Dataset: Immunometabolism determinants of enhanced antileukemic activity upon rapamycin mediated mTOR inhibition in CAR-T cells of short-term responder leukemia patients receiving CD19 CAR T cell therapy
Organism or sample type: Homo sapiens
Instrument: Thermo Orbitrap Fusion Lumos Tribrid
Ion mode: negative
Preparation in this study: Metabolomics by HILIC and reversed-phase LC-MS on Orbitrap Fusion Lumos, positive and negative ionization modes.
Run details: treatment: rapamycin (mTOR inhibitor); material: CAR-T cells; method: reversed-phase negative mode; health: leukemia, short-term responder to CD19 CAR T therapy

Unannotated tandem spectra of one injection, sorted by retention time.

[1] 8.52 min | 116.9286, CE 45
(99.925,100), (116.928,6)

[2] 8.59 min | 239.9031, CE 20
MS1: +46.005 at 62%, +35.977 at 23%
(151.923,100), (167.918,41), (222.062,31), (104.042,31), (84.106,29), (147.935,28)

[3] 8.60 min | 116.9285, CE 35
(99.925,100), (116.928,29), (73.029,7)

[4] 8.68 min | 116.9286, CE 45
(99.925,100), (116.928,5)

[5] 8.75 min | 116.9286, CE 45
(99.925,100), (116.928,7), (73.029,3)

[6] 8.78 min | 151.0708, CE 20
(88.067,100), (106.077,83), (151.070,18), (46.007,3), (86.051,3), (70.068,3)

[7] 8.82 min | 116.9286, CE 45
(99.925,100), (116.928,6)

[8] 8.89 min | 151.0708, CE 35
(88.067,100), (106.077,53), (86.051,39), (107.050,5), (54.072,5), (138.126,5), (99.092,4)

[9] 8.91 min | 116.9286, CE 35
(99.925,100), (116.928,32), (73.029,7), (59.014,2)

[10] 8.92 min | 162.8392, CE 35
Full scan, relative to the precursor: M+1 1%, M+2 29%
(44.998,100), (118.992,65), (92.995,51), (59.014,47), (162.839,37), (144.002,34), (94.874,32), (74.993,31)

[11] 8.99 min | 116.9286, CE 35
(99.925,100), (116.928,28), (73.029,7)

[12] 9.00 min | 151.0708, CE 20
(88.067,100), (106.077,76), (151.070,16), (86.051,4), (78.895,2), (118.028,2), (126.138,2)

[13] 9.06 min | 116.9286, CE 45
(99.925,100), (116.928,6)

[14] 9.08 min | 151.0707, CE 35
(88.067,100), (106.077,51), (86.051,49)

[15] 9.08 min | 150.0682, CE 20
(87.063,100), (105.074,82), (88.067,34), (106.077,25), (150.067,21), (85.048,4)

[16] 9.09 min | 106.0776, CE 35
(106.077,100), (86.051,64), (88.067,33), (41.014,18)

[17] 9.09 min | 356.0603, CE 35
(205.997,100), (280.020,27), (203.982,26), (235.028,12), (223.000,7), (267.081,4), (158.989,3), (161.005,3), (104.062,3), (106.077,2), (356.059,2)

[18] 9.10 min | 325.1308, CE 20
(173.052,100), (151.070,19)

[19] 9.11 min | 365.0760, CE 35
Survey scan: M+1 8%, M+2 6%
(231.008,100), (202.010,16), (212.997,8), (365.075,6), (186.015,6), (183.999,5), (347.064,4), (302.072,4), (232.008,4), (204.025,3), (114.951,2)

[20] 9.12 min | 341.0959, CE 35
(207.028,100), (151.070,74), (278.091,58), (323.085,54), (189.026,34), (88.067,29), (341.095,23), (106.077,21), (249.093,7), (267.104,5), (180.046,4), (85.089,3), (132.140,3), (285.035,3)

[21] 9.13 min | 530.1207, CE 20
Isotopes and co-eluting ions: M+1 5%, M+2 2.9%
(356.059,100), (151.070,15), (378.041,2), (530.118,2)

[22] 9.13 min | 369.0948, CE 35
(173.052,100), (213.045,4), (146.070,4), (369.094,2)

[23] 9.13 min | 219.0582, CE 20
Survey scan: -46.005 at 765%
(173.052,100), (151.070,53), (106.077,10), (88.067,10), (146.070,3)

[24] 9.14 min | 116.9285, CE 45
(99.925,100), (116.928,6)

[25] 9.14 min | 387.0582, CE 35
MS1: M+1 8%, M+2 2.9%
(231.008,100), (252.990,28), (212.997,12), (271.000,9), (232.008,5), (173.052,3), (202.009,3), (387.057,3), (186.015,2)

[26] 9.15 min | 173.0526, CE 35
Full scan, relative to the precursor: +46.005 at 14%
(104.062,100), (146.070,48), (106.077,34), (173.052,21), (57.034,8), (116.947,7), (144.054,6), (59.014,4), (100.952,3), (83.050,3), (104.995,3), (111.045,3), (87.009,3), (76.039,3)

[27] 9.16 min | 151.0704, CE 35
(88.067,100), (106.077,56), (86.051,48)

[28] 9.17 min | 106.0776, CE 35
(106.077,100), (86.051,53), (41.014,36), (88.067,29), (63.044,12), (43.037,12)

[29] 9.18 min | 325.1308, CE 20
(173.052,100), (151.070,20)

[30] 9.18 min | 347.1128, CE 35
(173.052,100), (151.070,33), (88.067,8), (106.077,8), (146.069,4)

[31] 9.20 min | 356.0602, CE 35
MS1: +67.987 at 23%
(205.997,100), (203.982,31), (280.020,28), (235.027,15), (223.000,14), (306.715,8), (242.915,7), (210.858,7), (171.888,7), (63.883,6)

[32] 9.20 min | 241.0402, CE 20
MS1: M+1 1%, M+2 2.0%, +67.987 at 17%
(173.052,100), (241.040,8), (195.973,6), (197.050,3), (150.915,3), (61.072,3), (198.028,3), (146.070,3), (204.817,2), (143.886,2), (66.966,2), (60.030,2)

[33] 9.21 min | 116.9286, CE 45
(99.925,100), (116.928,7)

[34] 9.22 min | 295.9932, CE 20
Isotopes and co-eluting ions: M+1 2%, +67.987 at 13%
(205.997,100), (203.981,25), (179.014,9), (250.995,8), (174.956,7), (161.004,5), (148.062,5), (96.903,5), (62.961,4)

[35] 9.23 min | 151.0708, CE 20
(88.067,100), (106.077,81), (151.070,17), (86.051,4)

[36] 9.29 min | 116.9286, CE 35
(99.925,100), (116.928,26), (73.029,5)

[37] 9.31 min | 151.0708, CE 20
(88.067,100), (106.077,81), (151.071,18), (86.051,5)

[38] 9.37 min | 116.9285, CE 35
(99.925,100), (116.928,30), (73.029,6), (59.014,2)

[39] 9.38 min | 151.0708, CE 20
(88.067,100), (106.077,78), (151.070,17), (86.051,4)

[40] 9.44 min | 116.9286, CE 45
(99.925,100), (116.928,6)

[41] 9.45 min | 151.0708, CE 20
(88.067,100), (106.077,78), (151.070,17), (86.051,4)

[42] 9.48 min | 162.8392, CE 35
(92.995,100), (44.998,84), (118.992,68), (162.839,25), (64.058,24), (58.973,23)

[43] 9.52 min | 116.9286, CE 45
(99.925,100), (116.928,6)

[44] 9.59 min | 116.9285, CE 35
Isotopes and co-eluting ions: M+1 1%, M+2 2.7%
(99.925,100), (116.928,28), (73.029,5)

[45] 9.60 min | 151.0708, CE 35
(88.067,100), (86.051,55), (106.077,52), (44.998,5), (133.848,3), (66.015,3), (92.986,3), (93.041,2), (97.098,2)

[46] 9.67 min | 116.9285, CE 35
(99.925,100), (116.928,31), (73.029,5)

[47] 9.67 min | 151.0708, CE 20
(88.067,100), (106.077,77), (151.070,20), (86.051,3), (133.060,2)

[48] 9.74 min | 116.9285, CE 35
(99.925,100), (116.928,30), (73.029,5)

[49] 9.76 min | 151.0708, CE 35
(88.067,100), (106.077,55), (86.051,46), (112.971,3), (123.873,3), (53.011,3), (70.957,3)

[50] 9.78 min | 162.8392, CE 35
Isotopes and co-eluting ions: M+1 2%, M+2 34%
(92.995,100), (118.992,73), (44.998,65), (162.839,26), (49.008,21), (97.985,21), (158.051,19), (44.007,18)

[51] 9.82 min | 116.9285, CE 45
(99.925,100), (116.928,6)

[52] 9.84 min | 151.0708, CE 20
(88.067,100), (106.077,83), (151.070,16), (86.051,4)

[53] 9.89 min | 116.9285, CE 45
(99.925,100), (116.928,6)

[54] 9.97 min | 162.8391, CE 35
(92.995,100), (118.992,67), (44.998,24), (46.898,13), (95.083,11), (143.837,11)

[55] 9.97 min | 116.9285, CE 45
(99.925,100), (116.928,6)

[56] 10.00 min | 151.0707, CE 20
(88.067,100), (106.077,83), (151.070,16), (86.051,4), (122.952,4), (133.059,2), (48.993,2)

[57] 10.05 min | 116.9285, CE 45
(99.925,100), (116.928,6)

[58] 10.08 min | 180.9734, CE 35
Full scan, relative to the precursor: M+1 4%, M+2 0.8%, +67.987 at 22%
(44.998,100), (92.993,96), (92.920,38), (136.983,16), (49.004,14), (68.995,7), (90.904,5), (93.034,3), (113.060,3)

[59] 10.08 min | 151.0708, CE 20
(88.067,100), (106.077,85), (151.070,18), (86.051,5), (102.003,2), (86.054,2), (109.029,2), (130.068,2), (82.953,2), (60.002,2), (81.956,2)

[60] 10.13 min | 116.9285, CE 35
(99.925,100), (116.928,33), (73.029,4)
